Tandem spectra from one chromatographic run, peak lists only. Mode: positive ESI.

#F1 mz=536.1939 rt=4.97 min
263.059 1000
197.118 583
264.063 135
262.053 111
198.122 65
265.053 60
183.104 46
196.112 38
93.069 32
181.088 22

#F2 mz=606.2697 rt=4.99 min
317.139 1000
183.104 253
318.144 237
316.136 120
184.109 57
319.146 38
143.081 38
465.251 37
225.116 36
184.083 32
182.097 30
277.125 26
372.128 25
250.179 23
398.236 23
167.025 22
164.927 22
295.113 22

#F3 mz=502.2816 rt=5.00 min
211.134 1000
197.118 731
502.281 339
212.137 239
196.111 143
198.122 92
210.127 77
487.257 34

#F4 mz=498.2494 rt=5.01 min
211.134 1000
197.118 187
212.137 173
210.128 129
196.112 42

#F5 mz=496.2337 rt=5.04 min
211.134 1000
210.128 418
197.118 267
196.112 117
212.137 31

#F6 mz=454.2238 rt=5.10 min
183.102 1000
182.095 162
184.105 150
181.089 20

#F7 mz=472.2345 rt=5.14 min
199.098 1000
274.144 255
200.100 117
146.060 102
198.092 87
164.070 79
275.147 51
171.104 44
159.116 38
196.102 35
256.132 29
197.117 26
184.108 23
133.105 22
168.092 21

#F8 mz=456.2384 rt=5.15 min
183.102 1000
184.105 203
182.097 128
353.202 35
166.079 25
185.105 22
437.255 21
195.099 20

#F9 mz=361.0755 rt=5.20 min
348.087 1000
349.091 257
304.091 118
328.061 75
350.093 67
361.073 60
286.089 42
93.070 39
305.103 37
330.069 34
302.086 31
301.073 30
217.123 27
291.283 27
331.076 24
252.931 24
356.058 23
320.090 23

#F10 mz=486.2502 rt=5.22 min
197.118 1000
198.122 146
196.111 119

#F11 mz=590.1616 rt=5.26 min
590.160 1000
531.148 553
532.150 168
588.163 71
358.070 37
472.135 35
409.160 27
473.140 25
533.152 25
529.147 22
530.153 21
518.140 12
267.124 11

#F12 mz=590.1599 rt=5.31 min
590.161 1000
211.134 647
531.149 322
532.151 143
212.135 103
588.166 59
183.106 46
472.138 44
207.106 40
197.115 35
533.151 34
195.103 31
279.120 28
529.164 27
500.140 25
473.138 21
435.317 21
253.195 20

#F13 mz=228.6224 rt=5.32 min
183.102 1000
166.075 368
199.073 222
184.107 207
182.096 164
165.070 129
167.080 105
181.086 105
200.081 59
128.050 52
174.057 48
168.079 47
131.070 45
147.048 40
129.033 38
118.066 37
155.083 36
162.055 35

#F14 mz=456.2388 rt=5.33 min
183.102 1000
184.106 128
182.096 122

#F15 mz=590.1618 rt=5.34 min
590.162 1000
531.146 378
211.134 343
532.151 180
212.137 80
197.117 63
472.131 59
210.122 39
588.165 39
279.116 39
206.098 39
473.128 36
440.656 36
332.958 34
110.075 32
369.200 32
285.193 32
530.144 31

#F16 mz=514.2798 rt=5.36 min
227.130 1000
213.114 629
514.279 608
211.133 154
226.120 130
482.257 86
197.115 79
241.145 77
500.262 57
228.130 56
223.133 54
171.121 46
470.229 45
95.087 44
233.140 44
413.081 43
303.152 43
211.097 42

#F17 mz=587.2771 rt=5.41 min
211.134 1000
212.137 158
210.128 103

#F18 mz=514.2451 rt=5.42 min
225.113 1000
183.102 245
197.118 234
184.089 143
226.115 123
224.105 67
257.137 51
182.092 51
196.110 44
511.311 28
512.302 27
211.137 26
111.047 25
177.078 20
353.195 20

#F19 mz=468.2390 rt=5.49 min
197.118 1000
198.122 181
196.111 112
183.103 64

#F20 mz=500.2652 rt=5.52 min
211.134 1000
197.118 599
500.264 498
212.140 246
374.196 218
210.126 90
198.123 69
402.193 65
387.169 64
196.112 46
497.326 44
388.169 38
375.197 33
403.189 25
213.146 25
195.102 21

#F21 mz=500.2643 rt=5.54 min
211.134 1000
197.118 460
500.264 330
374.198 226
212.139 220
210.131 89
198.123 80
227.092 66
196.110 49
375.199 46
402.196 38
199.104 34
177.075 32
387.163 32
228.094 26
359.173 25
213.147 24
159.065 22

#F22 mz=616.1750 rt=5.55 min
616.175 1000
557.162 308
558.167 130
614.182 63
559.170 22
211.136 17
555.172 16
498.152 14
416.948 13
433.100 13
499.146 12
343.128 11
215.169 10
557.305 10
293.197 9
326.165 9
523.244 9
543.140 9

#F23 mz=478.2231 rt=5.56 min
197.118 1000
211.134 710
478.221 326
198.123 156
212.140 114
210.128 114
196.113 99
211.092 73
248.074 47
210.086 42
185.129 40
316.958 40
105.070 37
119.050 37
163.153 36
315.877 35
255.207 35
301.214 35

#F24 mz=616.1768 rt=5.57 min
616.176 1000
557.163 415
558.166 145
614.180 52
555.171 32
498.146 29
559.169 22
543.150 15
499.159 10

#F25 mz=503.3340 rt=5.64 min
227.129 1000
228.132 348
212.105 235
197.118 119
213.109 119
500.268 100
501.267 74
187.146 54
483.303 52
149.096 48
146.060 43
233.154 41
189.165 39
274.146 35
173.133 34
196.110 34
148.073 33
437.305 33

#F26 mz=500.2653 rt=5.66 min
227.129 1000
212.105 336
500.264 203
228.132 169
226.123 95
274.143 53
211.098 42
213.108 36
146.060 32

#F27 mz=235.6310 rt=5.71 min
183.102 1000
197.118 315
184.106 181
182.096 161
198.124 74
181.088 57
163.062 52
169.087 41
166.077 35
196.111 34
164.067 23
117.056 23
131.073 22
147.043 21
162.054 21

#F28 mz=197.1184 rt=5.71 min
197.118 1000
182.094 771
155.082 596
181.086 335
195.102 157
183.099 114
154.076 88
167.084 80
180.080 69
153.066 69
168.092 68
98.975 55
166.070 51
132.061 44
156.089 40
136.048 39
157.085 38
142.073 36

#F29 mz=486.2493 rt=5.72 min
211.097 1000
212.100 206
197.119 170
183.103 132
210.090 69
184.085 51
196.112 32
213.105 28
184.107 24
198.122 21

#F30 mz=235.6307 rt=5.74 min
183.103 1000
197.117 328
182.094 208
184.105 188
163.063 79
156.083 79
196.113 76
198.124 71
180.081 70
181.085 70
167.080 50
162.053 49
169.087 43
175.062 36
163.089 33
155.083 32
119.046 31
119.072 29

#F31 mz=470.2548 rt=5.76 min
197.118 1000
196.111 143
198.121 132
183.102 72
121.099 21

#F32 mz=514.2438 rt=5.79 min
274.144 1000
241.107 525
199.097 324
164.069 186
225.115 186
146.059 140
242.110 107
211.136 97
275.146 89
148.077 72
240.102 69
512.333 48
200.100 42
228.098 38
468.310 38
197.117 37
386.166 34
256.132 32

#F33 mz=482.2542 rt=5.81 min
211.134 1000
197.118 863
482.254 469
212.139 171
196.112 144
198.122 137
210.127 118
467.229 56
277.181 37
276.174 36

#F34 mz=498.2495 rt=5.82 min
225.113 1000
183.102 324
226.117 118
224.106 88
184.086 74
182.095 50

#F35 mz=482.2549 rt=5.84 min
197.118 1000
211.134 948
482.251 437
212.140 175
198.120 148
210.127 148
196.111 142
467.232 69
464.247 29
276.167 21
358.163 21

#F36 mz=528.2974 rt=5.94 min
211.133 1000
197.116 160
212.136 123
210.128 108
237.143 91
282.220 82
179.985 79
230.047 65
316.153 62
282.011 62
199.100 61
366.977 56
384.899 56
291.144 56
147.065 55
177.090 55
242.145 55
171.997 54

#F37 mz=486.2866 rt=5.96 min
197.118 1000
211.133 531
486.284 446
198.121 133
196.111 127
212.137 104
471.261 37
210.129 33

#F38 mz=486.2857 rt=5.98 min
197.118 1000
211.134 485
486.286 336
196.112 169
198.122 147
212.138 79
210.127 43
471.261 27

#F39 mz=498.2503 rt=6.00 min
225.114 1000
184.087 392
226.115 122
224.106 82
183.080 48
197.117 41
185.089 35
140.069 31
196.111 25

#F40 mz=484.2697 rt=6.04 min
211.134 1000
197.118 933
484.270 744
212.138 181
198.121 156
196.112 111
210.127 76
469.247 63
470.250 21

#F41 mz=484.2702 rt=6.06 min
211.134 1000
197.118 854
484.270 631
212.138 205
198.121 188
196.112 183
210.127 132
469.246 70
466.259 20
470.250 20

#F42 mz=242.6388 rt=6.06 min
197.118 1000
198.121 142
196.112 112
211.134 79
182.095 54
212.139 32
163.062 28
181.087 28
162.053 21
183.103 21

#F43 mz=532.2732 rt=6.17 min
211.134 1000
197.118 236
212.137 174
440.281 101
210.129 78
484.271 45
532.272 42
441.285 37
196.112 31
198.122 27

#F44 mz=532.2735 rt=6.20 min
211.134 1000
197.118 378
212.137 182
210.127 127
440.280 120
198.121 58
196.114 54
532.274 40
484.267 32

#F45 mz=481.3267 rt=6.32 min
481.328 1000
211.133 126
197.118 121
198.125 67
182.048 57
345.872 57
464.331 57
210.126 54
351.180 53
397.911 52
288.873 51
286.149 51
123.994 48
218.892 47
360.223 47
366.854 46
165.097 45
200.078 44

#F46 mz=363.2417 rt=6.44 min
211.133 1000
197.119 798
212.139 238
210.129 145
198.126 96
196.111 78
185.117 69
143.078 68
246.896 65
254.170 65
182.098 64
179.144 62
167.082 59
215.061 58
100.109 57
93.070 56
195.104 56
181.098 55

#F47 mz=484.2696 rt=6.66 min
197.118 1000
198.121 138
196.112 102
183.102 27

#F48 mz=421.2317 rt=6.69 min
421.230 1000
321.144 700
146.981 519
221.056 267
120.082 166
203.045 140
211.126 104
121.085 94
93.075 92
141.089 82
241.085 82
149.013 72
232.859 72
140.981 70
136.067 68
358.001 66
203.076 64
121.126 63

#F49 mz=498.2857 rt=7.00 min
197.118 1000
198.121 136
196.111 125
225.148 53

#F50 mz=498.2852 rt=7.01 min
197.118 1000
198.121 173
196.113 138
211.131 50
225.147 37
182.096 24
183.100 21

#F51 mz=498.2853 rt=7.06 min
211.134 1000
197.118 496
498.285 337
212.137 168
198.121 79
210.128 69
196.112 56
483.263 24

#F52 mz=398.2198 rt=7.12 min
189.007 1000
337.181 849
174.989 841
355.193 835
170.993 629
203.020 517
335.165 463
199.027 458
215.056 410
167.036 395
185.010 377
213.041 354
339.224 312
353.180 299
130.998 298
187.004 288
143.000 287
191.001 276

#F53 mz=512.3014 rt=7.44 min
211.134 1000
197.118 322
512.300 225
212.137 145
210.127 96
239.163 50
198.121 48
196.112 40

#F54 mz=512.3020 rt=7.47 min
211.134 1000
197.119 394
512.301 252
212.137 165
210.127 146
239.164 65
198.122 62
196.111 62
357.194 23
205.108 21
213.142 21

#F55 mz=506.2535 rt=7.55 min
105.070 1000
249.112 560
106.073 187
119.051 110
121.066 109
250.114 55
103.056 51
229.082 39
85.031 36
129.050 35
163.077 30
113.060 29
465.335 29
263.093 23
192.958 20

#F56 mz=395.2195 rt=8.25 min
189.006 1000
174.991 933
177.005 391
170.994 373
191.019 323
173.011 312
148.961 298
131.001 276
116.971 269
367.196 263
191.001 262
142.999 248
116.984 237
176.986 235
199.027 228
161.010 225
158.998 214
156.981 183

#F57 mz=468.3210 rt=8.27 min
468.318 1000
319.260 256
213.089 77
172.049 73
187.035 58
320.262 54
222.015 40
449.836 39
286.957 34
222.890 33
282.901 33
449.346 32
225.013 32
125.059 32
173.007 32
172.141 30
203.175 30
263.196 30

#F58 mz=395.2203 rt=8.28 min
174.991 1000
189.007 595
176.987 412
170.994 348
177.002 343
116.979 234
132.102 226
173.004 226
191.001 198
171.033 197
130.999 193
191.018 190
98.961 185
158.997 184
181.050 174
313.170 171
367.197 170
118.977 167

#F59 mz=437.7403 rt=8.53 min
211.133 1000
235.097 392
212.136 149
210.130 67
236.100 60
237.116 39
380.159 32
234.098 22
207.102 21

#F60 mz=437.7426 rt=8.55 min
211.133 1000
235.098 598
212.133 123
236.099 99
210.126 90
234.089 83
223.115 35
167.083 33
231.868 30
83.086 29
237.115 28
209.105 28
102.104 26
208.968 26
390.373 25
370.778 24
211.192 24
307.910 24

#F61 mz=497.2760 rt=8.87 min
211.132 1000
495.267 198
497.273 194
210.129 192
179.157 97
436.247 94
172.071 92
353.699 92
370.192 81
309.134 80
178.981 79
212.131 79
117.961 74
412.189 70
209.887 69
132.055 69
244.942 68
210.258 66

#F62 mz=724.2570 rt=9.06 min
683.231 1000
685.232 407
684.236 228
686.231 109
667.204 53
627.169 43
701.235 42
629.164 22
241.196 22
669.217 20
687.228 20
415.115 20

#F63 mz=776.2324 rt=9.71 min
355.070 1000
359.028 424
299.066 389
356.071 271
223.065 266
360.028 227
429.086 187
341.015 161
357.071 157
371.097 153
225.045 144
303.023 143
167.057 141
281.051 127
373.077 124
374.084 121
285.011 109
300.057 107

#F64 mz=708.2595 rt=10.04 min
667.232 1000
669.231 448
668.249 198
651.203 133
670.233 128
685.249 80
284.814 66
190.910 57
435.121 55
653.245 51
333.031 49
314.807 45
471.336 45
255.258 44
270.816 44
174.954 41
331.189 40
472.343 40

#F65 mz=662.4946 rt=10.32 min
136.062 1000
662.500 249
284.812 144
563.362 117
505.329 110
186.125 84
437.889 78
387.053 76
198.032 73
132.990 71
140.066 68
331.206 68
612.419 65
209.020 64
554.362 59
226.008 57
217.069 55
251.191 55

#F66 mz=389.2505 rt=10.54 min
389.249 1000
387.245 129
387.209 92
118.084 60
163.009 60

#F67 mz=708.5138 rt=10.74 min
551.329 1000
607.389 929
495.267 923
663.453 592
608.394 484
552.329 311
496.267 306
664.460 280
439.201 170
553.334 110
497.286 67
665.457 63
609.395 54
440.201 49
383.138 41
706.819 41
706.142 35
706.488 31

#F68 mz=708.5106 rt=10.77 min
551.327 1000
495.268 861
607.394 750
663.452 537
608.390 456
552.331 425
439.204 218
664.461 214
496.269 193
609.401 108
706.166 63
206.895 62
665.462 58
327.780 49
706.497 47
497.274 42
383.145 42
607.511 39

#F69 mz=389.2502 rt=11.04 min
389.251 1000
387.229 224
387.275 87
149.022 76
227.928 74
204.127 69
287.124 68
168.052 66
323.148 62
356.222 54
190.900 53
289.169 53
299.184 52
176.064 52
386.375 51

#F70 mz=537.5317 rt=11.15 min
282.278 1000
283.283 213
281.293 198
299.307 158
284.284 36
158.018 33
132.980 31
239.137 26
176.064 25
210.055 22
423.052 21
202.919 21
195.114 21
284.807 20

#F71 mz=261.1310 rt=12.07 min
261.131 1000
161.096 142
157.078 50
106.063 50
95.057 49
247.904 49
159.109 48
201.111 45
105.068 40
137.076 40
184.094 40
191.125 40
220.130 40
259.111 39
200.123 39
179.130 37
123.095 36
179.085 35

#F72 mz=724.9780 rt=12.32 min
701.961 1000
703.958 369
683.947 266
702.964 132
711.956 127
681.955 109
582.016 98
685.947 70
602.018 61
724.971 51
704.963 50
713.949 42
663.941 34
684.953 27
619.933 27
639.953 25
637.955 23
661.939 21

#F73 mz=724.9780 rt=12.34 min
701.961 1000
703.957 521
683.949 191
702.967 154
681.959 121
711.963 118
582.019 109
602.021 81
724.974 72
685.950 67
704.962 51
663.937 44
713.953 41
637.951 40
214.918 33
682.958 28
603.036 26
599.930 24

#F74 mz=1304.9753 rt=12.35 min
701.960 1000
703.960 339
683.951 210
1304.975 189
702.965 140
711.958 117
685.947 107
713.964 40
704.961 35
602.024 29
684.955 24

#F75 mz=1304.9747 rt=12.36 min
701.960 1000
703.961 360
1304.972 190
683.951 155
702.963 145
711.960 122
685.954 96
713.954 45
684.958 42
712.956 37
704.964 28
681.949 24

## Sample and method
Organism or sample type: Mus musculus
Mass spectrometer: impact
Study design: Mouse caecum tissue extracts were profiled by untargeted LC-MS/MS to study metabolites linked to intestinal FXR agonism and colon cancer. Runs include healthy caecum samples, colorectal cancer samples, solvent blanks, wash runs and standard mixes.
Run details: method: C18 RP-UHPLC, Bruker Maxis Impact, positive ESI; extract: methanol-water (1:1); health: healthy; material: caecum tissue
Data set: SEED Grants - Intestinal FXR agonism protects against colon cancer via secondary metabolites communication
